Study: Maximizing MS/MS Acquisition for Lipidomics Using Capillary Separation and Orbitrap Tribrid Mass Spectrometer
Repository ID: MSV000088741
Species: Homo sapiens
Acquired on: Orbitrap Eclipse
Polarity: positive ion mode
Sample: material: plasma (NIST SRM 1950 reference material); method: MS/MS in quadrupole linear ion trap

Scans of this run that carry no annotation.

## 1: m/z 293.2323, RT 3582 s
      m/z    I(rel)
===================
  56.9510         6
  58.0020         4
  59.0200         9
  68.9720         3
  70.9830         3
  81.0980         4
  83.0981         5
  95.1340         9
  99.0810         6
 101.0490       100
 104.9810         2
 107.1380         5
 109.0951         4
 120.9680         5
 123.0311         7
 135.0750         5
 137.0250         6
 149.0941         9
 159.1171         4
 162.9401         6
 165.0121         3
 196.9481         2
 202.1541         2
 209.1890         2
 217.1071         3
 237.2521         5
 257.1181         8
 275.2340        16

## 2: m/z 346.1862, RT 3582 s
      m/z    I(rel)
===================
  87.1080        16
  95.0070         9
  99.0090       100
 108.0760        36
 111.8620        11
 113.0040        19
 122.1170        11
 123.0801        12
 140.9970        10
 154.9010         9
 157.1730        11
 199.0661        28
 205.0180        28
 207.1591        14
 213.0961        28
 214.8090         9
 215.8120         9
 216.2050         9
 222.1301        30
 223.1370        48
 234.0930        10
 245.9200        11
 252.8590        11
 255.9750        11
 256.9581        17
 286.1400        21
 322.3120        19
 329.1211        21

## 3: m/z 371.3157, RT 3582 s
      m/z    I(rel)
===================
  70.9791         7
  73.0690        68
  73.9661         9
  75.0991        19
  91.0760        61
  92.1130        10
  93.0560        16
 100.9141        16
 102.0400         7
 111.0021        20
 112.0010        10
 128.9460        25
 130.0340        12
 147.0701         9
 149.0840         8
 150.0860         9
 169.1990         7
 187.0531         8
 270.9650        12
 283.9961         8
 284.8921        54
 285.9061        16
 286.9171       100
 300.9720        12
 303.0061        10
 355.1331        33
 357.0261        47
 357.3770         8

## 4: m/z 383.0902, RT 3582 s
      m/z    I(rel)
===================
  57.0090        33
  68.9631        13
  99.0990        13
 126.1581        16
 129.8340        13
 132.8740         8
 155.1220        21
 160.1290         9
 169.1401        11
 179.0371        23
 221.2070        14
 223.1140        14
 237.2070        14
 240.9081        12
 241.9260       100
 244.0840         9
 251.9790        17
 253.8411        20
 273.2010        11
 289.0560        15
 295.3111        12
 304.7720        14
 305.2600         8
 315.2930        11
 323.0930        14
 326.0890        11
 327.1480        50
 366.1660        12

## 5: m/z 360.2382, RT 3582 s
      m/z    I(rel)
===================
  54.9480         7
  56.9790         5
  67.8971         5
  68.8970         7
  72.9861         6
  88.0690         9
  98.9320       100
 100.0630        47
 100.9010        11
 105.0880        30
 108.9321         9
 132.8930         6
 142.0500        21
 163.0320        83
 171.1451        11
 178.0891        10
 186.1101         5
 224.8690         6
 227.2490         7
 229.0401        10
 259.9590         8
 268.0310         8
 270.9240        14
 274.9270         6
 289.2931         5
 325.1520         7
 342.1200        30
 345.8381        13

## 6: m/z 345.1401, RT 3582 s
      m/z    I(rel)
===================
  74.9460         8
  79.0440         6
  80.9770         7
  91.0681         5
  92.9631         5
  94.9740         4
 109.0921        10
 111.0731         8
 121.0480         3
 163.0010         4
 164.0760         4
 165.0611         3
 168.9630         5
 173.0630         4
 201.9560         6
 203.9830        26
 208.9070         5
 210.2491         3
 215.1171         5
 222.1120       100
 229.0281         5
 243.1771         3
 255.1160         4
 270.9781         3
 272.2090         3
 299.2790         5
 317.3350         7
 326.9971         4

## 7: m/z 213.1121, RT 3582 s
      m/z    I(rel)
===================
  55.0431        41
  56.9560        58
  69.0370       100
  70.9601        26
  79.0440        23
  80.9751        19
  82.9720        23
  84.9720        24
  93.0790        15
  94.9440        20
  97.0520        34
  99.0771        58
 107.1340        43
 108.9520        28
 111.0590        26
 121.0821        20
 126.1430        16
 129.1570        16
 134.9020        15
 137.1131        20
 138.9820        18
 141.1511        48
 143.1140        19
 153.0270        17
 157.0511        23
 171.1120        16
 185.2260        18
 198.0740        15

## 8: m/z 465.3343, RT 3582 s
      m/z    I(rel)
===================
  72.9051        17
  73.9621         9
  91.0231        22
  92.8951         8
 148.9231        17
 150.1170        12
 169.2080         7
 171.2031        12
 195.1990         9
 197.2510        12
 225.2560        25
 226.2121        20
 242.9290         8
 267.9660        10
 303.0840        10
 325.9541        11
 331.2850         8
 343.9241        28
 359.7581        18
 360.0961        32
 361.0251        41
 361.7460        32
 362.1190       100
 392.2090        11
 406.1021         9
 419.1520        11
 430.0110         8
 432.0661        26

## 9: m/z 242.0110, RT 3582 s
      m/z    I(rel)
===================
  54.9440        17
  56.9720        22
  69.0630        11
  85.0150        25
  86.0910        44
  87.0840        13
  87.9800        58
  93.9191        32
  94.9691        25
  96.0941        11
 100.0970        12
 114.0530        22
 126.0620        67
 135.0931        16
 140.1820        24
 157.8550       100
 159.9770        42
 162.9291        14
 169.1930        20
 183.0150        12
 199.1650        14
 207.0681        14
 214.1630        30
 215.8620        28
 216.1831        35
 223.8241        15
 224.2360        25
 234.1020        13

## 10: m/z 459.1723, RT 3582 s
      m/z    I(rel)
===================
  73.0020        28
  74.0891         9
  91.0200        25
 149.0000        65
 150.0400        30
 167.0000        88
 167.9851        20
 221.1010        44
 222.0130        38
 225.0220       100
 226.0571        97
 227.0690        18
 227.8691        15
 238.9801        41
 240.1190        57
 281.0840        12
 282.0150        23
 292.0760         8
 295.1561        13
 296.0920        26
 299.0640        46
 299.8110        66
 300.2951        18
 314.0911        15
 356.0910        19
 369.0211         8
 370.0680        20
 429.8671        10

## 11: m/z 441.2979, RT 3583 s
      m/z    I(rel)
===================
  99.0070       100
 254.9741         3
 315.2501         2
 352.0440        28
 392.1280         2
 423.0360         2

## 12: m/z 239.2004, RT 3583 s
      m/z    I(rel)
===================
  54.9161         7
  57.0450        20
  58.9640        10
  66.9930         9
  68.9380         9
  70.9890        12
  73.0061        36
  83.0661         8
  89.0530        25
  91.0401        58
  95.0590        13
  97.0350        11
 105.0330        26
 119.0650         6
 121.0030         7
 130.1241         5
 133.0220        11
 137.0561        12
 141.1120         9
 149.0390        10
 163.0370        11
 165.1040         8
 179.0151         9
 183.1231         6
 193.2330         6
 203.2610         9
 211.1501         9
 220.9710       100

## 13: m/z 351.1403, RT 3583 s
      m/z    I(rel)
===================
  57.0031         9
  58.9790        11
  94.9970         7
 101.0880       100
 109.0741         6
 120.9980         6
 123.1210         6
 129.0030         5
 133.1061         6
 134.9880         6
 141.0201         9
 149.0271         5
 159.0311         6
 227.9940        35
 231.1441         8
 249.1740         5
 263.1290        10
 265.2380         5
 269.2360        11
 269.9990         5
 277.1090         5
 283.0510         5
 291.2680        10
 293.1440         6
 294.7920         5
 322.9750        11
 333.0630         7
 351.1440        83

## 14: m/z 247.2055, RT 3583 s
      m/z    I(rel)
===================
  57.0631        51
  59.0240        23
  68.9360        34
  70.9550        13
  81.0620        17
  93.1280        17
  95.0371        17
 100.0640        46
 107.0430        26
 109.0370        32
 115.9990        14
 123.0600        14
 135.0030        17
 145.1130        17
 148.9790        13
 151.1710        13
 159.0850        24
 163.0800        24
 172.8540        13
 175.0311        14
 177.1630        29
 183.9561        12
 189.0330        19
 201.2320        20
 219.0390        24
 224.0750       100
 228.9181        14
 229.2750        34

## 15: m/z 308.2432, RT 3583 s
      m/z    I(rel)
===================
  56.9211        30
  58.9840        25
  73.0320        11
  91.0200         6
  94.9800         8
 101.0220       100
 105.0780         7
 115.1350        14
 121.0421        17
 122.1520         9
 128.9190        15
 133.0730        13
 149.9340        12
 151.0171        16
 159.0650        10
 173.0480         7
 174.2071        10
 176.8931         6
 185.0030         8
 189.2130         7
 191.1590         8
 212.9001        11
 214.2310        14
 245.2951         7
 249.2310         8
 280.1571         9
 290.1430        21
 291.1880        19

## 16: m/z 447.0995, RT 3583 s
      m/z    I(rel)
===================
  56.9870        13
  71.0490        18
  72.9631        17
  73.9980         3
  85.0640        21
  91.1100        20
  93.1130         2
  99.0481        12
 149.0350       100
 150.0770         3
 151.0010         2
 166.9570        28
 169.0950         5
 203.0250         3
 222.9761         6
 224.9551         7
 227.0070         4
 319.9590         2
 326.9970         4
 341.0680         4
 342.1441         3
 342.9920        10
 345.0261         4
 359.0330        19
 359.7810         2
 360.1730         8
 360.9641        57

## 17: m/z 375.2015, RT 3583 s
      m/z    I(rel)
===================
  56.9950        15
  73.0150        22
  91.1001        38
  92.9800        29
  99.0061       100
 108.0991        24
 109.0900        16
 123.1020        20
 129.0421        18
 137.1761        25
 147.0590        13
 168.8970        19
 174.9370        20
 214.1060        61
 217.1360        27
 219.9671        19
 269.1490        19
 272.9590        17
 276.9611        26
 286.9410        31
 289.0061        34
 314.9831        14
 320.8941        23
 329.2620        16
 331.3360        33
 347.0600        21
 356.8280        40
 357.1840        36

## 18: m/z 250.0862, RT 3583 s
      m/z    I(rel)
===================
  54.9030        17
  56.9831        48
  58.9800        44
  79.0611        19
  81.0241        59
  82.0661        18
  95.0790        19
  99.0630        15
 101.0450       100
 104.9741        29
 117.9670        16
 119.1030        27
 131.1491        18
 137.0620        12
 139.9550        18
 150.1341        12
 162.0360        18
 163.9930        11
 164.9801        15
 166.8050        14
 177.1690        12
 193.1060        16
 194.0440        38
 204.0851        48
 222.0231        27
 227.0570        21
 229.8141        12
 232.1180        83

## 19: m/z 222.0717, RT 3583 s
      m/z    I(rel)
===================
  56.8931         3
  72.9441        18
  73.9920         2
  75.0850         7
  80.9560         2
  83.0251         2
  89.1210         2
  91.0990        18
  92.0800         2
  93.0311        11
  98.9490         2
 107.1460         2
 109.1321         3
 121.0330         5
 135.1010         3
 149.0220       100
 165.0870         3
 177.0571         5
 205.1670         5
 209.0130         7

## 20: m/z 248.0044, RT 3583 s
      m/z    I(rel)
===================
  57.0451        93
  68.9840        60
  71.0420        54
  82.9141        57
  84.9650        52
  86.9780        44
  95.0981        32
  97.1170        37
 110.0211        27
 112.0590        79
 115.9161        31
 120.1240        56
 122.8790        34
 127.1070        76
 129.1150        61
 131.9970        46
 149.0680        35
 152.8981        41
 159.0470        26
 161.8740        29
 165.0750        26
 171.0221        66
 174.0530        48
 192.0610        39
 194.1120        38
 223.1070        41
 224.8140        84
 225.1360       100

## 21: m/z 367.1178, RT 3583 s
      m/z    I(rel)
===================
  58.9290        13
  71.0130         3
  87.9610         2
  96.1270         2
  98.0310         4
 101.0200       100
 125.1601         2
 146.0170         4
 152.0010         2
 153.8331         5
 161.1120         5
 176.1800         2
 181.2231         2
 227.0100         6
 243.7320         2
 244.0740         4
 245.0641         5
 262.9561         3
 274.9041         3
 279.1031         3
 283.1240         3
 297.8780         2
 299.3620         3
 305.2861         4
 339.1541         4
 349.7530         2
 351.1600         3

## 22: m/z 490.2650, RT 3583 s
      m/z    I(rel)
===================
  99.1371       100
 149.0780        18
 154.9870        20
 161.0010        18
 167.9230        24
 178.0060        16
 183.9541        13
 248.9410        16
 297.1571        16
 300.0140        14
 310.8140        15
 328.7001        20
 340.0201        12
 358.1430        11
 365.9990        14
 400.9420        11
 401.8121        24
 402.3070        18
 420.3150        12
 443.4100        13
 445.3900        14
 456.4860        10
 461.1890        22
 461.8120        16
 471.8320        17
 472.2541        14
 473.2780        23
 481.3390        21

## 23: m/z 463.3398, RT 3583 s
      m/z    I(rel)
===================
  73.0041        14
  73.9480         2
  91.0280         9
  92.1071         3
 149.0000        11
 150.0120         7
 166.9250         9
 167.9970         4
 168.8740         2
 222.7460         2
 223.0530         3
 225.0621         3
 299.0390         2
 341.0051         9
 341.9860        23
 342.8610         2
 343.9861         7
 358.9840        34
 360.0331       100
 430.0450        58
 446.2420         7

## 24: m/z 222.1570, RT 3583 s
      m/z    I(rel)
===================
  56.9750         4
  72.9980        96
  73.8750         5
  74.9350         4
  76.9111         2
  86.0220         4
  87.0710        11
  91.0461       100
  92.1151        74
  95.0640         5
  96.0600         4
  98.9260         2
 105.0091         4
 106.0840         3
 119.9070         3
 138.1400         4
 152.9621         2
 162.0491         4
 165.8040         3
 166.1951         5
 176.1140         4
 179.9040         3
 180.2160         4
 194.1241         7
 201.9880         3
 204.0710        63
 205.1851         5
 207.9101         4

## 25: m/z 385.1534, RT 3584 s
      m/z    I(rel)
===================
  72.9661        18
  90.9840        18
  91.9870         7
 148.9971        26
 150.8650        10
 161.9000        17
 166.8990        23
 168.8820        20
 173.9160         9
 219.0860         7
 220.0480         8
 221.0580        20
 222.2170        11
 223.0010        44
 224.9690        76
 226.0270        36
 226.9621       100
 229.1280        10
 239.0210        34
 240.0560        17
 240.9480        48
 245.9090        39
 283.0330        19
 296.9040        13
 297.2270         7
 298.2340        16
 298.9490        19
 300.9650        33

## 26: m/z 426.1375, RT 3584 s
      m/z    I(rel)
===================
  58.9630        11
  71.0100         9
  86.8660         9
  99.1070        11
 101.1160        38
 114.0510        15
 152.9591        20
 190.0740         9
 210.0510        16
 229.0280       100
 231.1271        31
 240.9761        10
 244.9690        10
 270.7050        20
 271.0461        67
 281.1950        11
 283.0460         9
 305.3091         9
 326.3031        16
 327.7960        24
 345.2261        18
 354.2590        12
 364.1490         9
 390.1960        12
 390.8380        16
 407.7170        11
 408.9320        22
 409.3890        14

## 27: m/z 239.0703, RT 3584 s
      m/z    I(rel)
===================
  54.9580         7
  57.0230        18
  67.0970         7
  69.0580         6
  70.9990        11
  72.9410        39
  81.0090         8
  84.9730         6
  89.0620        34
  91.0201        55
  95.0970        13
  97.0380         9
 105.0430        39
 108.9700        14
 110.9530         4
 119.0850        10
 121.0810        11
 123.0131        15
 132.9740         9
 137.0561         9
 149.0560         5
 150.8900         5
 160.9491         4
 163.0420         9
 165.1760         4
 183.0240        10
 193.1030         6
 221.0650       100

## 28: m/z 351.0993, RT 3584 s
      m/z    I(rel)
===================
  58.9981        32
  64.8990        15
  84.9951        14
  94.9740         8
  98.8900        10
 101.0790        91
 106.9490         8
 120.8891         8
 133.0750        10
 138.1780         9
 148.1320        11
 148.9220        10
 151.0831         8
 219.1560         8
 227.8951       100
 237.0851         8
 251.0610        15
 273.2941         9
 274.9480         9
 275.9140         8
 291.1480        13
 291.9400         9
 302.7860         8
 315.1490        13
 318.7840        14
 323.3330        14
 332.9210        35
 333.3870        18

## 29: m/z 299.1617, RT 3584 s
      m/z    I(rel)
===================
  44.9050         5
  54.9381        18
  57.0290        31
  66.9120         5
  69.0630        15
  70.9330         7
  94.9620         7
  96.9641        10
  98.8520         6
 107.0161         6
 108.8830         5
 110.9951         6
 121.1400         5
 124.9871         4
 137.1490         7
 142.8640         5
 154.9821         6
 187.1930         7
 224.8120         5
 227.0390         4
 228.9831         8
 234.9131         5
 253.0560        20
 281.0250       100
 282.0360         6
 282.8841        19
 283.2601         6
 284.9761        11

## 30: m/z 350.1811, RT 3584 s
      m/z    I(rel)
===================
  55.0201        38
  57.9150        22
  64.9790        23
  88.9310        19
  90.9800        24
  99.9250        19
 115.0580        20
 120.1190        31
 123.0500        44
 126.9430        38
 133.0861        21
 134.9170        37
 144.9930        24
 147.0350        44
 150.0621        32
 171.1080       100
 197.7701        24
 202.1961        47
 204.0700        19
 206.8710        23
 216.1450        23
 225.0500        19
 229.0091        84
 230.0561        75
 233.8241        20
 269.1110        20
 271.9670        30
 286.0941        23

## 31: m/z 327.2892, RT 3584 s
      m/z    I(rel)
===================
  56.9881         8
  66.9550        13
  71.0780         4
  80.9740         3
  82.9630         3
  85.0251         4
  88.8880         4
  95.0321        13
  97.0790         3
  98.9681       100
 104.9790         3
 109.1311         4
 111.0621         3
 113.0640         4
 137.0780         9
 152.0060         3
 153.0420        20
 155.0480         3
 171.1701         7
 175.0190        20
 189.1910         3
 215.1540         9
 227.9681         7
 229.1550         9
 233.0361        47
 251.1060        23
 281.0021         3
 291.2971         3

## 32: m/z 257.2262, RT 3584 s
      m/z    I(rel)
===================
  54.9380        44
  56.9270        62
  66.8960        16
  83.0210        29
  84.9900        33
  88.9320        16
  95.0620        55
  98.9370        19
 103.1120        19
 104.9731        18
 108.0070       100
 108.9521        21
 117.0460        20
 121.0090        25
 122.0681        16
 129.1700        25
 133.0171        19
 136.0260        45
 142.1430        74
 159.1340        30
 173.1021        29
 175.0170        29
 183.0710        26
 197.0050        18
 201.1861        40
 210.9961        18
 229.1780        20
 239.1911        21

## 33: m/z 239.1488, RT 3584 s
      m/z    I(rel)
===================
  57.9640        16
  68.9731        13
  71.0940        17
  73.0440        42
  74.0660        27
  89.0200        33
  91.0991        42
  95.0600        20
  95.9970        14
  98.9311        13
 100.0211        16
 106.0310        29
 109.0030        26
 115.8970        12
 124.0971        14
 139.9950        18
 148.9941        11
 150.0430        12
 154.0750        11
 160.8031        10
 164.0261        11
 173.8840        10
 194.2290        13
 194.8201        20
 202.0250        11
 212.1130        24
 221.8260        36
 222.2080       100

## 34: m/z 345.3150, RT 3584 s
      m/z    I(rel)
===================
  56.9610        12
  70.8920        12
  82.9980         8
  86.0881         6
 111.0301        10
 123.0930        11
 133.1300         7
 137.0420         6
 147.0481         7
 149.1160        25
 163.1190        27
 169.0230         7
 177.0820         8
 187.1551         6
 203.8920        15
 205.1280        18
 215.1101         9
 221.9471       100
 229.1531         6
 239.0650        11
 241.0531         6
 257.2121         7
 260.9561         7
 272.2580         7
 275.2130         7
 285.3491         8
 327.1010        16
 327.9670         6

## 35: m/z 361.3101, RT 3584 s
      m/z    I(rel)
===================
  54.9920        12
  68.8920        14
  70.9460        18
  73.0291        18
  75.0441        17
  81.0690        33
  88.0250        19
  95.1270        21
 104.9980        12
 108.9991        20
 123.1531        28
 129.0001       100
 133.0450        19
 135.1741        21
 137.0341        38
 160.9280        14
 163.0630        52
 172.8580        17
 183.2240        14
 185.0530        58
 216.2180        14
 227.1630        22
 259.1351        21
 277.0760        16
 317.1040        12
 332.8980        14
 342.8610        29
 343.2511        35

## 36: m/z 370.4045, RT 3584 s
      m/z    I(rel)
===================
  57.0350         5
  69.0950         5
  71.0840         6
  73.0340         8
  73.9700         3
  91.0750         9
  91.9110         4
 111.1211         4
 149.0370        70
 150.0890        43
 164.9371         2
 166.9841        80
 167.9640        53
 170.1381         7
 226.1451         5
 280.8720         4
 281.8380         6
 282.2170        18
 283.8670         2
 299.0530        24
 300.0811       100
 326.9450         4
 328.0070        25
 335.1890         3
 337.2590         2
 353.2500         4

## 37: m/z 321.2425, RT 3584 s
      m/z    I(rel)
===================
  69.0130        17
  71.0211         9
  85.0340        11
  95.1130        13
  97.0260        10
  98.9441       100
 101.0001        12
 109.0530        13
 121.0570        35
 133.1460         9
 135.0901        10
 139.1161         9
 143.1110        16
 145.0280        10
 148.9590        24
 165.0920        10
 171.0541        15
 173.1880         9
 177.2111        12
 181.0030        15
 219.0650         8
 227.0140         8
 232.9731        10
 256.9431        13
 261.2151        14
 275.0261        12
 279.0340         8
 302.8680        17

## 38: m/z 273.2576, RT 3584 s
      m/z    I(rel)
===================
  57.0220        66
  66.9980        17
  68.9960        38
  75.0880        15
  82.9491        27
  93.0580        19
 105.0060        40
 107.0550        20
 111.1240        24
 119.0361        28
 120.9951        76
 123.0911        29
 133.0890        42
 135.1401        28
 143.0641        18
 145.0221        25
 149.0851        46
 157.0480        23
 171.1521        41
 174.8270        27
 175.1640        31
 177.0340        22
 187.1201        31
 189.0440        23
 217.1380        47
 227.0141        54
 231.1951        34
 255.2100       100

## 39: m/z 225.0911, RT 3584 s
      m/z    I(rel)
===================
  54.9561       100
  57.0060         3
  69.0130         3
  72.9630        18
  83.0721        52
  84.9230         2
  95.1060         3
  97.0630         2
 107.0290         4
 108.0050         2
 121.1070         4
 123.0430         4
 209.0750         9

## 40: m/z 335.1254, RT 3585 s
      m/z    I(rel)
===================
  56.9320         8
  65.0350         5
  70.9510         5
  85.1041        17
  89.0970         6
  91.1120         6
 109.0831         7
 119.9490         7
 121.0161        38
 122.9881         6
 125.0290         6
 132.9650         8
 135.1330         9
 148.9360       100
 151.1400         6
 171.9881         5
 175.1100         5
 177.0640         7
 180.0770         6
 233.0900         8
 240.8841        28
 243.0861         6
 256.9071        10
 265.2070         8
 277.2900         7
 288.8781         7
 306.7420         8
 317.2120        17

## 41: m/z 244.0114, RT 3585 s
      m/z    I(rel)
===================
  54.9631        82
  58.0210         3
  69.8800         3
  73.0410        27
  83.0360       100
  84.9420        12
  94.8881         4
  96.9580         3
 100.0150         3
 103.0000         2
 109.0410         3
 111.9040        11
 114.0810         4
 117.0571         3
 120.9500         4
 129.8770         6
 131.8730         5
 149.0570         3
 157.8781         7
 159.8660        36
 161.9590         8
 169.9590         4
 180.0750         4
 187.9960         6
 214.2141         4
 215.9990        17
 225.9780        10
 233.9991         4

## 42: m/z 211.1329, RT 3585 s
      m/z    I(rel)
===================
  54.9871        52
  67.0480        25
  69.0320        46
  71.0090        49
  81.0410        40
  82.9640        18
  85.0321        22
  91.0160        26
  93.0151        31
  95.0570        83
  97.0910        19
 104.9891       100
 109.0780        47
 119.1410        17
 124.8460        17
 126.9761        20
 133.1580        16
 137.0270        16
 141.1310        19
 149.0250        61
 151.0611        83
 153.0170        15
 154.9900        24
 165.0440        29
 169.0630        29
 175.0941        25
 183.1510        21
 193.1791        23

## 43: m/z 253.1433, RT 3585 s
      m/z    I(rel)
===================
  56.9571        54
  59.0210        11
  67.0301         9
  69.0140        20
  71.0390         9
  80.9160        14
  83.0470        10
  85.0901        13
  94.9650        35
  96.9721        20
  99.0240       100
 107.1460        14
 111.0330         9
 121.1261        12
 123.0411        35
 125.1051        10
 135.0261        10
 137.1070        16
 140.9630        47
 147.1280        12
 151.0361        11
 158.9731         8
 173.0981        11
 175.0640        14
 179.0310        21
 197.1140        83
 225.1851        16
 228.9301        31

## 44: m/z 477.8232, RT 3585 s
      m/z    I(rel)
===================
 132.9220        41
 166.9061        54
 222.9960        47
 225.1190        28
 226.9100        28
 228.0551        61
 239.0440        35
 240.2861        90
 240.9181        74
 281.8340        26
 287.0360        48
 296.8410        30
 297.1410        68
 298.0180       100
 299.9050        34
 300.8980        28
 302.2841        30
 309.9160        25
 315.8331        26
 356.0390        28
 357.8990        59
 370.0930        76
 370.9420        26
 371.2920        27
 371.9491        85
 419.1090        31
 440.3730        33
 461.0390        26

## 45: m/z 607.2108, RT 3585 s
      m/z    I(rel)
===================
  73.0550        45
  85.9660        19
  91.0931        55
 149.0450        56
 150.9631        41
 166.7911        21
 221.0940        50
 223.1210        20
 224.8410        45
 225.1580        26
 226.2070        25
 226.9551        40
 235.2600        18
 239.0190       100
 240.0351        26
 241.0930        33
 295.0961        20
 298.9770        51
 301.0650        25
 315.1970        18
 324.7350        18
 366.2881        23
 371.1011        22
 399.7631        18
 452.9480        22
 481.2861        17
 491.5270        37
 515.1470        18

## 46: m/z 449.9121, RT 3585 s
      m/z    I(rel)
===================
  74.9290        26
  91.0140        26
  99.0040       100
 179.1281        29
 207.2301        25
 208.9240        63
 210.8501       100
 212.9630        21
 213.9801        13
 268.8540        17
 271.8420        13
 273.2910        12
 285.0850        23
 299.1020        33
 320.7211        26
 321.1700        51
 322.7890        20
 323.1330        25
 326.2701        19
 338.3491        30
 354.8990        60
 355.2820        27
 383.2770        23
 383.9270        16
 402.0560        16
 414.9390        17
 417.9550        32
 433.2021        20

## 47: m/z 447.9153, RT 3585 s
      m/z    I(rel)
===================
  65.0130         7
  74.9800        13
  76.9850         7
  90.9550        15
  92.0261        11
  99.0340       100
 148.9240        14
 150.0401        28
 167.9610        20
 208.9450        26
 210.9820        23
 224.0750         9
 225.8780         7
 241.2651        10
 319.0441        17
 320.8521        38
 338.1691         7
 342.9401        10
 343.9070        23
 345.8390        15
 360.1090        16
 360.8391        19
 361.2010        17
 361.9190        79
 362.3810        16
 386.0981         9
 430.9570        10
 432.2030        19

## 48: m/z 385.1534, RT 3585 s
      m/z    I(rel)
===================
  56.9181        17
  71.1000        19
  73.0180        15
  91.0980        12
  96.9771         3
 101.1050        23
 111.0400        69
 129.0450       100
 147.0740        55
 167.0160         8
 169.0130         4
 222.9700         5
 224.1360         5
 224.9690         7
 225.7790         5
 226.0940         3
 227.1000         8
 228.1860         7
 239.0270         4
 240.0830         7
 240.9170         7
 284.9100        15
 285.2650         4
 300.9460         3
 335.1521         3
 355.0330        22
 370.1760         3
 371.0680         4

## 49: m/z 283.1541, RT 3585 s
      m/z    I(rel)
===================
  54.9050        10
  57.0111         2
  88.1070        35
 142.1010       100

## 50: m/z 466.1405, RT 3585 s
      m/z    I(rel)
===================
 132.1521        25
 134.9790        34
 149.9920        24
 166.9390        19
 169.0620        29
 179.1200        18
 180.9120        27
 187.0091        38
 223.1230        27
 272.0940        17
 273.2280        30
 278.1480        18
 300.8320        16
 327.0361        16
 329.2131        18
 345.0750        41
 349.8330        25
 360.0390        20
 361.0280       100
 362.0980        16
 362.6821        61
 363.0660        67
 393.0471        26
 406.1721        21
 431.3450        37
 432.0590        18
 433.0080        50
 447.7850        16

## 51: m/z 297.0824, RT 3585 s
      m/z    I(rel)
===================
  56.9910        45
  72.9990        31
  75.0140        14
  80.9951        14
  83.0301        27
  83.9471        27
  87.0791        23
  88.9240        10
  91.0090        13
  92.1171        22
  97.0950        21
  99.1120        54
 111.0930        10
 124.9130        13
 130.9811        11
 133.0581        15
 181.8751        27
 195.8340        18
 225.8921        64
 226.2490        11
 226.7380        14
 227.1120        39
 228.0250       100
 229.8440        26
 236.2371        13
 281.9191        11
 283.9200        43
 286.0480        10
